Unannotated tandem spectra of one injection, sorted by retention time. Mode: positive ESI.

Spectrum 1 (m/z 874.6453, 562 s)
195.0357 8
217.0174 49
575.4897 3
577.5370 3
680.6205 100
857.7244 4
874.6503 99

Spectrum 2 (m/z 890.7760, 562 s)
261.2207 7
573.4875 22
575.5020 7
576.5093 4
577.5166 27
590.4841 5
591.4919 8
592.5015 4
593.5018 5
599.5023 27
601.5175 11
602.5230 2
603.5334 5
616.5042 3
617.5025 6
837.7333 10
855.7457 100
873.7441 8
890.7750 86

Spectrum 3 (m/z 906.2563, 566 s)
59.0632 4
195.0340 1
221.0846 6
266.9974 1
281.0481 8
295.0998 3
341.0152 4
355.0708 10
369.1211 1
415.0334 1
429.0876 14
429.1082 3
489.0730 3
503.0955 2
579.5359 1
632.5084 3
823.6596 1
846.5555 1
871.7728 1
888.7540 4
889.1947 2
889.2464 6
893.7105 7
893.7552 5
906.2512 100

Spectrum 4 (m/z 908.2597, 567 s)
147.0602 2
184.0727 3
221.0850 2
222.0871 3
337.2646 4
339.2945 5
355.0676 8
357.0654 3
429.0814 12
429.3683 3
431.0789 7
431.1148 3
573.4647 3
573.4893 6
597.4858 74
599.5013 100
601.5165 25
611.4573 8
613.4844 4
613.5151 3
621.4739 6
823.6506 3
891.2719 8
891.6803 9
891.7082 21
891.7342 8
905.7696 3

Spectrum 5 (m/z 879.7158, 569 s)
59.0626 3
317.2095 4
685.5505 100
879.7209 85

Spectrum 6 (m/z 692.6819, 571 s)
252.2670 2
264.2657 16
266.2849 7
278.2841 13
280.3026 2
282.2976 3
292.3015 16
296.3014 3
317.2102 3
577.5203 4
581.2493 5
634.5293 7
644.6892 7
656.6687 11
657.6527 12
674.6783 100
675.6110 7
692.6841 28

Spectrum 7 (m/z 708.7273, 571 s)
59.0631 14
83.0841 2
107.0872 2
161.1265 6
193.1978 3
227.1975 2
233.2307 2
245.2314 5
257.2364 2
277.2298 2
295.2160 2
295.2342 10
295.2495 2
367.3262 2
367.3484 3
369.3502 71
370.3565 2
385.3456 10
409.3341 4
411.3181 2
411.3618 12
593.4986 10
593.5273 2
663.5959 3
673.5887 25
673.6243 10
691.5599 11
691.6069 5
708.7332 100

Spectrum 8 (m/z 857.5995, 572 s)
59.0624 3
116.9673 5
195.0355 81
663.5570 2
737.4252 2
758.5745 2
762.4683 2
762.5161 7
772.5336 2
774.5246 4
774.5572 4
792.5569 9
797.4671 7
840.6769 3
857.6002 100

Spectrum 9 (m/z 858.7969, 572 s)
195.0356 7
547.4734 47
549.4890 100
575.5033 14
585.4493 4
587.4719 3
823.6737 3
841.6890 28

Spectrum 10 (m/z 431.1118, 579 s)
116.9683 19
134.9781 3
152.9883 3
195.0360 74
237.0839 100
431.1163 7

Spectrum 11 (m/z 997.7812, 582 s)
184.0708 17
195.0345 15
196.0425 2
289.2931 6
307.2888 3
307.3081 6
385.3357 3
403.3533 3
417.3983 3
427.3622 8
429.3711 22
429.3973 6
445.3667 100
446.3587 6
446.3822 5
447.3567 3
485.4005 3
485.4239 3
503.4125 21
503.4406 13
633.4828 4
654.5200 4
761.5894 11
802.6819 2
803.6138 5
803.6418 2
803.6999 4
821.6678 4
877.7222 8
877.7458 4
915.6785 9
915.7255 9
921.6979 8
935.6489 4
937.5904 5
939.6940 4

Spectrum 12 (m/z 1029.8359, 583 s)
59.0590 10
59.0620 8
195.0322 27
253.0891 17
821.5586 23
835.6658 63
865.6620 24
865.6765 40
867.6895 24
871.6926 100
947.7104 50
969.6882 34
971.8231 8

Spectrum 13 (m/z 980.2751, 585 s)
221.0813 6
225.0468 2
281.0511 9
295.1009 5
324.9978 1
341.0107 4
341.0354 3
355.0691 9
369.2271 1
401.0011 2
415.0400 3
429.0910 14
430.3878 2
503.1117 18
786.5609 1
786.5799 6
786.6106 7
821.6554 4
822.6220 2
822.6447 2
897.6780 5
900.6243 2
944.8122 3
963.7695 1
980.2739 100

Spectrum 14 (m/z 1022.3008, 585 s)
59.0602 5
184.0676 9
195.0369 52
1022.3022 100

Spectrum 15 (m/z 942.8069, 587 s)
203.1795 3
269.2261 3
285.2198 3
287.2378 3
311.2397 4
335.2573 6
337.2753 11
595.4724 6
597.4871 100
599.4996 3
621.4879 54
623.5032 35
645.4811 37
647.5007 34
925.7237 43
939.7180 4

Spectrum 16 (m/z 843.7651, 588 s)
243.2109 3
261.2219 9
262.2245 5
263.2364 3
285.2418 2
311.2589 3
317.2474 3
337.2729 3
543.4407 9
544.4435 15
545.4557 49
546.4599 83
547.4709 59
548.4751 100
570.4606 2
571.4705 36
572.4744 74
573.4851 9
574.4902 18
576.5066 4
597.4861 30
598.4916 73
599.5030 12
600.5057 29
602.5253 2
808.6862 17
826.6986 90
841.0242 6

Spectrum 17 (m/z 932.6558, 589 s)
468.3484 4
486.3622 4
586.5186 2
847.6779 92
850.6414 2
850.6901 6
850.7314 6
872.6611 2
874.6787 11
874.7068 13
888.6415 2
888.7020 6
915.7578 3
932.6651 100

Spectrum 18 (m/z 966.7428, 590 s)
217.0171 3
429.3706 100
430.3738 97
431.3857 5
445.3680 12
446.3712 10
488.4228 5
621.4891 9
645.4678 4
695.5020 4
771.6669 2
772.6441 41
874.7236 3
966.7563 75

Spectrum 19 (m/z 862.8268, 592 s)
88.0766 5
547.4727 6
549.4887 8
551.4982 3
553.5058 2
563.4678 4
575.5023 100
577.5196 6
603.5325 44
845.7245 6

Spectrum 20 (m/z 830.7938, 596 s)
261.2229 8
264.2686 9
311.2563 8
313.2715 4
337.2735 6
339.2912 4
509.4552 5
519.4455 10
521.4524 15
530.5297 8
531.4414 20
533.4556 53
535.4700 85
537.4838 7
545.4518 25
547.4675 17
548.5524 3
549.4881 29
557.4595 24
559.4702 58
561.4888 14
563.4996 5
571.4720 38
573.4857 100
575.5023 58
585.4861 16
587.5003 9
589.5279 4
599.5075 7
601.5173 38
603.5286 5
795.6898 9
812.7814 54
813.6971 39
828.0971 3

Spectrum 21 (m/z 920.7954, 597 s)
312.2505 5
337.2747 5
573.4872 31
574.4881 70
575.4935 69
577.5128 5
597.4835 45
598.4902 13
599.5004 34
600.5082 4
601.5113 6
621.4954 9
622.4932 8
623.5015 79
624.5021 11
625.5131 57
627.5311 4
646.4916 9
647.4957 16
648.5072 8
649.5119 14
885.7349 7
903.7351 100
917.7984 5

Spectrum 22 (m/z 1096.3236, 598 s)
59.0629 5
116.9739 1
184.0726 6
195.0378 28
196.0387 5
279.0893 7
818.6813 1
823.6841 6
849.6693 2
849.6959 1
850.7144 5
851.6758 1
899.6987 8
900.7159 5
901.7171 9
901.7708 3
902.7119 1
902.7374 7
907.7225 1
978.7075 1
978.7473 1
1036.6082 2
1060.9091 2
1096.3219 100

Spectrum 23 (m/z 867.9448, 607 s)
88.0760 7
522.4540 5
549.4786 11
550.4899 13
551.4964 18
552.5026 18
553.5104 14
554.5103 16
563.7664 10
563.7987 30
564.7985 33
565.8014 7
566.5447 4
566.8236 5
575.5054 4
577.5363 10
578.5110 42
578.5435 13
579.5222 100
580.5308 65
592.4920 4
593.5215 6
594.4927 7
594.5265 4
608.5367 9
611.8817 11
612.8777 9
749.6216 15
799.6798 4
799.7238 4
810.1997 4
850.7126 3
850.7358 25
850.8215 6
864.9186 5
864.9850 7

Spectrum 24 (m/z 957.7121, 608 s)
795.7284 3
799.6693 12
875.7018 100
899.7089 2
952.7336 5
957.6985 38

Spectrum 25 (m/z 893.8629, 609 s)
88.0772 20
89.0795 8
323.1021 15
548.4426 9
549.4810 17
575.4913 8
576.3780 14
576.4976 21
576.5339 10
577.5131 46
578.5172 55
578.5333 21
579.5251 100
580.5286 74
592.5070 9
603.5204 29
604.5219 11
604.5369 34
604.5665 9
605.5380 90
606.5435 85
619.4997 11
620.5297 8
825.6629 10
825.7015 40
828.6451 25
828.6933 17
846.6475 12
846.6943 10
846.7251 14
858.6718 8
876.6890 8
876.7440 19
876.7719 15
876.8006 8
890.8057 11

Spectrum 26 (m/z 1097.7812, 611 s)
116.9688 4
184.0729 2
195.0364 85
826.6927 3
851.6724 4
851.7057 7
902.6974 2
902.7266 7
902.7579 2
903.7350 37
927.7295 2
951.7383 3
998.7178 6
998.7507 5
1037.6929 6
1097.7664 100

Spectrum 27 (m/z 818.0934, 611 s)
184.0717 21
184.0863 3
252.2529 4
252.2741 19
518.5287 79
518.5751 5
520.5420 100
521.4606 15
523.4427 5
536.5352 4
538.5387 10
538.5715 31
545.4501 8
547.4774 5
551.5036 5
575.5405 5
577.5245 21
782.7064 12
800.7735 48
800.7971 32
800.8395 13

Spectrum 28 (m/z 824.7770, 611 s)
522.4622 20
523.4598 37
524.4709 57
525.4760 68
526.4790 51
527.4849 28
547.4703 4
548.4722 22
549.4794 65
550.4807 90
551.4869 100
552.4969 52
553.5000 41
576.5051 16
577.5068 38
578.5130 65
579.5181 53
580.5360 6
581.5353 10
607.5368 3
822.0980 4
822.1259 3

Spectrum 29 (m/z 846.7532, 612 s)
237.2218 6
239.2373 4
245.2265 4
263.2369 13
265.2523 3
311.2585 5
313.2738 6
319.2629 3
337.2737 2
339.2888 3
547.4670 72
549.4824 100
551.0205 6
571.6517 2
573.4822 89
575.4970 88
577.0748 4
577.5120 7
601.5134 66
603.5295 10
811.7132 10
829.7222 46
844.0417 8
846.7454 46

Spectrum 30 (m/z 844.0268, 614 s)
184.0706 14
523.4750 22
544.5428 100
544.5666 9
545.4583 29
546.5400 4
546.5651 47
547.4768 74
549.4804 18
549.5201 9
571.4595 36
572.4736 27
573.4685 14
573.4877 25
573.5395 36
575.5005 37
576.5397 9
577.5220 32
578.5266 18
785.5781 5
785.6105 8
786.6005 37
826.8039 42
826.8217 11
829.7121 11

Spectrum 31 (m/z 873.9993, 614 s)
123.1187 2
239.2383 3
245.2281 4
261.2230 5
262.2263 2
263.2387 13
264.2420 7
265.2543 3
313.2750 6
314.2787 3
319.2646 3
337.2749 5
338.2783 3
339.2908 3
526.4679 2
550.4891 2
573.4856 52
574.4886 70
575.4991 87
576.5026 100
577.5167 18
578.5188 28
599.5002 66
600.5035 96
601.5173 47
602.5186 69
603.5342 2
604.5366 5
838.7342 18
855.7327 2
856.7415 96
870.9745 8

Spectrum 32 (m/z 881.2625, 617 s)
339.2831 5
525.5107 3
574.4815 6
575.5087 3
576.5079 7
576.7953 10
577.5419 3
577.8009 9
578.5181 5
578.8194 9
579.5536 4
596.4767 7
597.4819 3
597.4974 7
598.4827 16
599.4984 34
600.4757 6
600.5030 5
601.5107 12
602.5187 3
603.5402 6
608.8472 4
610.8643 8
621.4923 10
622.4799 5
622.5048 4
624.5004 7
863.7294 10
863.7979 3
877.8906 5
878.7200 100
878.9334 3
879.7287 7
881.2563 32

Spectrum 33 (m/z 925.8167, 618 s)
339.2859 4
340.2935 4
429.3708 74
430.3736 89
431.3875 5
445.3679 16
446.3718 17
575.5095 6
576.5068 29
577.5107 47
578.5116 55
579.5239 34
580.5269 22
599.5001 13
600.5055 23
601.5158 13
602.5233 32
603.5219 31
604.5308 28
605.5389 8
606.5365 5
623.4915 4
624.5004 11
625.5136 26
626.5199 36
627.5301 36
628.5374 66
630.5590 5
650.5145 6
651.5245 19
652.5269 20
890.7598 7
908.7722 100
922.8003 5

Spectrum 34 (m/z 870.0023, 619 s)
59.0631 8
88.0810 7
184.0721 8
195.0443 14
250.2559 66
252.2747 14
261.2299 8
548.4742 23
549.4695 12
549.4968 11
552.4921 23
552.5173 12
566.5013 12
572.5560 60
572.5885 82
574.5005 30
579.5264 18
581.5292 36
581.5752 12
582.5438 18
596.5643 12
597.4844 47
598.4755 55
598.5736 12
598.5851 18
598.6111 34
599.4824 18
601.5402 18
811.6116 21
839.6567 22
839.6930 100
839.7651 72
852.6892 69
852.7139 65
852.7572 7
852.8242 65

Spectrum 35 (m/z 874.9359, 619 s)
243.2109 3
244.2143 3
245.2254 2
261.2224 8
262.2258 7
263.2348 6
264.2415 3
265.2506 3
313.2732 5
314.2780 5
339.2885 4
340.2917 4
549.4869 2
550.4881 5
551.4933 5
573.4863 19
574.4901 54
575.4958 79
576.5043 83
577.5089 97
578.5205 61
579.5235 65
599.5021 28
600.5050 84
601.5088 100
602.5217 18
603.5244 24
604.5328 3
605.5403 4
839.7376 18
856.7476 3
857.7465 84
871.9666 8

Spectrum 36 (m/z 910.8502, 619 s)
203.1808 5
262.2522 5
264.2698 7
269.2257 5
287.2372 7
313.2581 3
337.2785 4
339.2920 7
561.4806 3
563.5034 16
574.4861 3
575.5000 9
576.5135 5
577.5162 19
579.5248 4
587.5003 4
589.5182 100
591.5341 8
599.5054 4
600.5103 3
601.5124 12
603.5320 3
606.6133 5
611.4997 29
612.6080 13
613.5195 15
623.5062 15
625.5145 21
628.5972 3
630.6180 7
637.5201 17
651.5287 7
828.7150 4
875.7527 3
892.8444 66
893.7557 44

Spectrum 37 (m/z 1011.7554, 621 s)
116.9688 4
195.0367 63
632.6433 2
663.4885 2
817.6553 3
823.7657 1
849.7554 1
853.7250 9
865.7079 3
865.7498 1
877.7254 5
894.8341 2
904.7163 4
904.7803 3
912.8793 5
928.7555 3
929.7554 39
929.8057 6
953.7393 4
953.7810 3
1011.7438 100

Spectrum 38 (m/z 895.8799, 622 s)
88.0771 16
89.0796 4
549.4748 5
550.4887 11
551.5045 11
576.5076 6
577.5208 53
578.5215 100
579.5240 27
580.5156 14
580.5367 6
580.5643 8
592.8311 7
593.8214 4
595.8678 6
596.5495 4
598.4901 10
598.5831 10
599.5096 10
600.5085 5
600.5980 9
607.5648 12
607.8560 7
608.5658 5
621.5435 8
622.5489 12
827.6821 9
827.7098 8
836.7596 5
853.7382 5
860.7050 4
865.6952 4
865.7222 9
878.7344 6
878.7750 8
878.8229 14

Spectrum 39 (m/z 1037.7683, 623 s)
116.9684 6
195.0370 100
207.1562 3
549.4924 2
575.5237 2
576.4874 3
577.5289 5
827.7129 3
843.6528 3
843.6811 10
843.7354 3
849.7864 9
850.7594 5
853.7383 11
854.7181 4
855.7321 7
874.7776 3
879.7351 36
887.7907 2
955.7698 6
979.7631 9
1003.7266 5

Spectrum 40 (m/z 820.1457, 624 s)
184.0710 15
520.5472 26
521.4460 26
521.4734 67
523.4529 21
523.4713 21
547.4419 8
547.4641 62
547.4869 38
547.4957 11
549.4904 100
575.5027 54
575.5189 13
761.6069 31
802.7767 10
802.8139 13

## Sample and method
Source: Homo sapiens
Sample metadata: method: QTOF positive mode; treatment: electroconvulsive therapy; clinical group: treatment-resistant depression; time: about 3 weeks, before tenth ECT; material: blood plasma
Title: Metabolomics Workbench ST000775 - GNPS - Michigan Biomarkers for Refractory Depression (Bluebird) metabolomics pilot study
